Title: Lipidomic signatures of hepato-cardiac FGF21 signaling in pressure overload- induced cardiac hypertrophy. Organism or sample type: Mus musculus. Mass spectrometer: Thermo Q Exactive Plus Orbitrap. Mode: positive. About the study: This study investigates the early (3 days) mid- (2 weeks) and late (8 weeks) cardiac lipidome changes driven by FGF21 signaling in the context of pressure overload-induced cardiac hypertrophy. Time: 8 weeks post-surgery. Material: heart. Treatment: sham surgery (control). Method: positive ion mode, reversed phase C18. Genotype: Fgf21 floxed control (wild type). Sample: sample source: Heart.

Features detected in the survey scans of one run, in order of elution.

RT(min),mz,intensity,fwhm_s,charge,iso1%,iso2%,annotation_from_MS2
7.35,237.1710,7.1e6,102,-,-,-,
7.35,179.1180,5.7e6,104,-,-,-,
7.35,306.2651,4.9e6,76,1,19,-,
7.35,174.1279,4.6e6,104,1,16,-,
7.35,277.2023,4.3e6,78,-,-,-,
7.35,219.1857,3.8e6,104,-,-,-,C14H23N2+
7.35,260.2121,3.1e6,76,1,16,-,C16H26N3+
7.35,284.2332,2.9e6,65,-,-,-,
7.35,206.1734,2.8e6,104,-,-,-,
7.35,264.2070,2.7e6,67,-,-,-,
7.35,235.1806,2.5e6,78,-,-,-,
7.38,200.1647,3.1e7,104,1,13,-,C11H22NO2+
7.38,184.1334,2.9e7,104,1,12,-,C10H18NO2+
7.38,177.1388,2.6e7,104,1,12,-,C11H17N2+
7.38,236.1759,2.6e7,65,1,14,-,C13H22N3O+
7.38,292.2494,1.1e7,78,1,18,-,
7.38,168.1384,9.8e6,104,-,-,-,C10H18NO+
7.38,166.1228,9.6e6,104,-,-,-,C10H16NO+
7.38,195.1494,6.8e6,104,-,-,-,C11H19N2O+
7.38,238.1914,6.4e6,104,-,-,-,
7.38,221.1650,5.1e6,102,-,-,-,C13H21N2O+
7.38,242.1863,5.1e6,63,1,15,-,
7.38,210.1966,5.0e6,104,-,-,-,C12H24N3+
7.38,276.2070,4.6e6,76,-,-,-,
7.38,182.1178,4.3e6,104,1,11,-,C10H16NO2+
7.38,206.1653,4.1e6,104,-,-,-,
7.38,219.1494,3.8e6,102,1,14,-,
7.38,199.1807,3.6e6,78,-,-,-,
7.38,212.1646,3.4e6,80,-,-,-,C12H22NO2+
7.38,182.1542,3.4e6,104,-,-,-,C11H20NO+
7.41,222.1602,3.1e7,78,1,13,-,C12H20N3O+
7.41,152.1072,2.1e7,104,1,10,-,C9H14NO+
7.41,211.1806,1.4e7,104,1,13,-,
7.41,750.5451,1.3e7,11,1,48,11,C43H77NO7P+
7.41,224.1758,1.0e7,104,1,13,-,
7.41,197.1650,9.7e6,104,-,-,-,C11H21N2O+
7.41,250.1914,7.0e6,78,1,15,12,
7.41,186.1490,6.9e6,104,-,-,-,C10H20NO2+
7.41,214.1802,6.7e6,104,-,-,-,C12H24NO2+
7.41,178.1341,5.5e6,78,-,-,-,
7.41,258.2063,5.0e6,104,-,-,-,
7.41,270.2175,4.9e6,65,1,15,-,C14H28N3O2+
7.41,153.1388,4.8e6,104,1,10,-,C9H17N2+
7.41,162.1278,4.7e6,104,-,-,-,C11H16N+
7.41,193.1337,4.5e6,102,1,12,-,
7.41,265.2023,4.1e6,76,1,17,-,
7.41,252.2182,4.1e6,76,-,-,-,
7.41,158.1177,4.0e6,106,-,-,-,
7.41,223.1805,3.9e6,104,-,-,-,
7.41,211.1442,3.4e6,104,-,-,-,C11H19N2O2+
7.41,167.1181,3.4e6,104,-,-,-,
7.41,278.2339,3.4e6,76,-,-,-,
7.41,182.1654,3.1e6,104,-,-,-,
7.41,179.1544,3.0e6,104,-,-,-,
7.41,180.1497,2.9e6,78,-,-,-,C10H18N3+
7.41,196.1810,2.9e6,104,-,-,-,C11H22N3+
7.41,185.1650,2.7e6,80,-,-,-,C10H21N2O+
7.41,199.1443,2.6e6,80,-,-,-,
7.44,742.5760,1.2e7,13,1,44,11,PC O-34:3; C42H80NO7P [M+H]+
7.44,768.5917,9.3e6,15,1,48,12,PC O-36:4; C44H82NO7P [M+H]+
7.48,332.3311,6.5e7,8,1,26,-,
7.48,304.2998,4.3e7,8,-,-,-,C21H38N [M]+
7.48,360.3625,1.6e7,8,1,29,-,C25H46N+
7.48,239.2117,3.6e6,104,-,-,-,
7.48,160.1333,3.2e6,102,-,-,-,C8H18NO2+
7.48,155.1181,2.5e6,104,-,-,-,C8H15N2O+
7.51,766.5398,9.8e6,15,1,43,-,C43H77NO8P+
7.54,794.6074,2.1e7,8,1,50,13,
7.54,772.5865,1.1e7,10,1,49,11,C43H83NO8P+
7.54,804.5917,8.8e6,10,1,49,-,
7.57,776.5610,2.9e6,10,1,56,-,
7.60,810.6029,1.1e7,10,1,50,17,PC 38:4; C46H84NO8P [M+H]+
7.67,834.5968,3.1e9,12,1,50,12,C48H85NO8P+
7.67,184.0734,5.0e7,14,1,5,1,
7.67,724.5289,2.1e7,14,1,43,10,C41H75NO7P+
7.67,837.5906,6.1e6,10,-,-,-,
7.70,731.6081,8.2e7,12,1,44,9,SM 36:1;O2; C41H83N2O6P [M+H]+
7.74,860.6153,1.8e7,10,1,51,15,
7.74,744.5912,1.6e7,12,1,43,12,
7.74,754.5390,3.6e6,10,1,48,-,PE 37:4; C42H76NO8P [M+H]+
7.77,750.5442,3.3e7,12,1,46,11,
7.80,453.4779,9.9e6,8,1,32,-,
7.80,762.5440,2.8e6,12,-,-,-,C44H77NO7P+
7.84,734.5711,2.8e8,12,1,45,11,
7.84,790.7743,5.6e6,14,1,67,26,
7.84,789.7683,3.5e6,12,-,-,-,
7.84,1468.1325,3.2e6,10,1,95,42,
7.90,770.6068,2.6e6,13,1,52,-,
7.93,682.5416,2.7e6,12,1,52,-,
7.97,776.5598,6.1e6,12,1,51,13,
7.97,185.1367,3.0e6,31,-,-,-,
7.97,522.5979,2.9e6,10,1,36,-,
8.03,700.5289,1.2e7,11,1,39,10,
8.06,757.6249,1.8e7,13,1,40,8,SM 38:2;O2; C43H85N2O6P [M+H]+
8.09,760.5839,5.1e8,17,1,43,12,PC 34:1; C42H82NO8P [M+H]+
8.12,762.5454,2.3e7,9,1,51,13,
8.12,752.5613,2.7e6,11,1,49,-,
8.22,726.5442,3.3e6,16,1,51,-,
8.25,907.6544,1.2e7,14,1,52,19,
8.29,792.5537,1.1e9,12,1,48,12,PE 40:6; C45H78NO8P [M+H]+
8.29,810.5994,1.0e9,12,1,51,14,
8.29,651.5356,1.3e7,12,1,38,10,
8.38,836.6159,1.6e8,11,1,49,13,
8.38,818.5696,1.2e7,10,1,56,14,C47H81NO8P+
8.42,848.6171,5.1e6,15,1,54,15,C49H87NO8P+
8.45,750.5449,7.3e6,13,1,42,11,
8.64,818.6065,5.1e7,13,1,51,13,PC O-40:7; C48H84NO7P [M+H]+
8.67,786.6013,2.7e8,13,1,48,12,PC 36:2; C44H84NO8P [M+H]+
8.70,718.5393,5.8e6,15,1,40,11,PE 34:1; C39H76NO8P [M+H]+
8.70,304.2997,2.7e6,8,-,-,-,
8.73,812.6181,7.9e6,15,1,49,14,
8.73,638.6091,3.2e6,11,1,43,-,
8.76,778.5551,6.7e7,10,1,52,13,
8.76,722.5285,1.6e7,10,1,44,12,
8.76,850.6101,2.9e6,8,1,70,-,
8.79,663.4550,2.6e7,11,1,44,11,
8.79,790.5544,5.4e6,10,1,49,-,
8.79,804.5698,3.0e6,10,1,58,-,
8.79,680.4812,2.9e6,11,1,38,-,
8.83,668.6198,3.2e6,11,1,44,-,
8.89,768.5546,3.6e8,11,1,48,12,
8.89,848.6175,5.6e7,11,1,53,14,C49H87NO8P+
8.89,745.6236,2.4e7,11,1,46,9,SM 37:1;O2; C42H85N2O6P [M+H]+
8.89,883.6547,9.1e6,11,1,55,17,
8.89,627.5357,5.7e6,11,1,43,-,
8.95,718.5759,4.9e6,15,1,42,-,PC O-32:1; C40H80NO7P [M+H]+
8.98,794.5707,2.4e7,11,1,49,12,PE 40:5; C45H80NO8P [M+H]+
9.02,235.1918,2.5e6,55,-,-,-,
9.05,748.5865,2.8e6,15,1,42,-,PC 33:0; C41H82NO8P [M+H]+
9.11,634.5417,2.8e6,9,-,-,-,
9.14,820.6230,1.3e7,17,1,52,13,PC O-40:6; C48H86NO7P [M+H]+
9.20,862.6331,4.8e6,15,1,53,14,PC 42:6; C50H88NO8P [M+H]+
9.23,744.5912,2.4e7,13,1,45,12,
9.27,836.6174,6.7e7,13,1,52,14,
9.27,744.5559,4.0e7,11,1,42,11,C41H79NO8P+
9.27,774.6031,6.7e6,19,1,43,-,
9.30,771.6399,5.4e6,13,1,48,-,SM 39:2;O2; C44H87N2O6P [M+H]+
9.30,184.0736,3.3e6,17,-,-,-,
9.33,776.5584,3.7e8,13,1,51,14,
9.33,812.6176,2.4e7,13,1,49,13,PC 38:3; C46H86NO8P [M+H]+
9.33,891.6600,4.9e6,13,1,55,18,
9.33,752.5604,2.8e6,12,1,47,-,
9.36,720.5916,1.2e7,17,1,43,10,PC O-32:0; C40H82NO7P [M+H]+
9.36,794.6064,5.3e6,15,1,49,12,PC O-38:5; C46H84NO7P [M+H]+
9.39,304.2999,4.0e6,8,-,-,-,C21H38N+
9.43,802.5757,1.1e7,11,1,51,13,C47H81NO7P+
9.43,534.5255,3.4e6,9,1,42,-,Cer 35:1;O2; C35H69NO3 [M+H-H2O]+
9.43,552.5360,2.8e6,8,-,-,-,Cer 35:1;O2; C35H69NO3 [M+H]+
9.46,806.5708,1.4e7,13,1,46,12,C46H81NO8P+
9.46,235.1918,2.5e6,21,-,-,-,
9.55,824.6179,3.8e6,15,1,54,14,C47H87NO8P+
9.62,746.6074,4.7e6,26,1,45,-,
9.80,778.5762,9.6e6,11,1,48,13,
9.90,794.5708,2.9e7,13,1,46,13,
9.96,702.5444,4.0e6,11,1,40,-,C39H77NO7P+
9.96,770.5707,3.3e6,11,1,47,-,C43H81NO8P+
10.08,752.5604,3.3e7,13,1,48,12,
10.08,235.1918,2.7e6,75,-,-,-,
10.15,838.6333,8.7e6,15,1,47,14,
10.21,759.6388,8.4e7,15,1,46,12,SM 38:1;O2; C43H87N2O6P [M+H]+
10.21,778.5754,1.8e7,11,1,46,12,
10.21,862.6332,6.9e6,15,1,51,15,PC 42:6; C50H88NO8P [M+H]+
10.21,184.0736,3.5e6,19,-,-,-,
10.36,772.6226,5.4e6,17,1,47,11,PC O-36:2; C44H86NO7P [M+H]+
10.40,762.6022,2.3e7,15,1,48,11,PC 34:0; C42H84NO8P [M+H]+
10.52,550.6293,1.0e7,11,1,37,-,
10.58,728.5603,1.5e7,13,1,48,12,C41H79NO7P+
10.62,811.6699,1.0e7,13,1,51,13,SM 42:3;O2; C47H91N2O6P [M+H]+
10.68,788.6175,1.0e8,19,1,47,12,PC 36:1; C44H86NO8P [M+H]+
10.68,785.6548,1.6e7,15,1,49,12,SM 40:2;O2; C45H89N2O6P [M+H]+
10.68,304.2999,9.7e6,8,-,-,-,
10.77,796.5864,2.7e6,15,1,54,-,C45H83NO8P+
10.87,820.5866,2.5e6,13,1,55,-,
11.15,814.6337,5.6e6,22,1,50,14,PC 38:2; C46H88NO8P [M+H]+
11.33,235.1919,2.7e6,26,-,-,-,
11.46,746.5708,5.6e6,19,1,47,13,
11.58,235.1919,2.5e6,24,-,-,-,
11.77,773.6546,1.4e7,19,1,46,11,SM 39:1;O2; C44H89N2O6P [M+H]+
12.30,804.5916,3.0e7,15,1,51,13,C47H83NO7P+
12.33,799.6702,3.4e6,19,1,53,-,SM 41:2;O2; C46H91N2O6P [M+H]+
12.36,235.1919,2.9e6,43,-,-,-,
13.10,780.5919,8.2e6,7,-,-,-,C45H83NO7P+
13.13,813.6855,1.1e8,7,1,49,13,SM 42:2;O2; C47H93N2O6P [M+H]+
13.13,806.6076,2.6e6,7,1,45,-,
13.16,787.6700,1.8e8,7,1,50,13,
13.16,184.0737,9.6e6,7,-,-,-,
13.23,790.6340,3.8e6,7,1,53,-,PC 36:0; C44H88NO8P [M+H]+
13.26,816.6494,1.4e7,9,1,51,13,PC 38:1; C46H90NO8P [M+H]+
13.26,756.5919,7.9e6,5,-,-,-,C43H83NO7P+
13.29,368.4254,5.5e6,35,1,25,-,C25H54N+
13.32,235.1919,3.1e6,57,-,-,-,
13.44,815.7026,2.9e6,7,-,-,-,
13.53,801.6860,5.2e7,7,1,53,-,
13.56,235.1918,3.5e6,9,-,-,-,
13.77,778.5549,3.5e6,53,1,55,-,
13.83,815.7014,4.3e7,7,1,50,12,SM 42:1;O2; C47H95N2O6P [M+H]+
13.86,264.2183,3.0e6,73,-,-,-,
13.96,772.2752,3.9e6,7,-,-,-,
14.08,221.1762,3.3e6,347,-,-,-,C12H21N4+
14.20,264.2183,2.9e6,9,-,-,-,
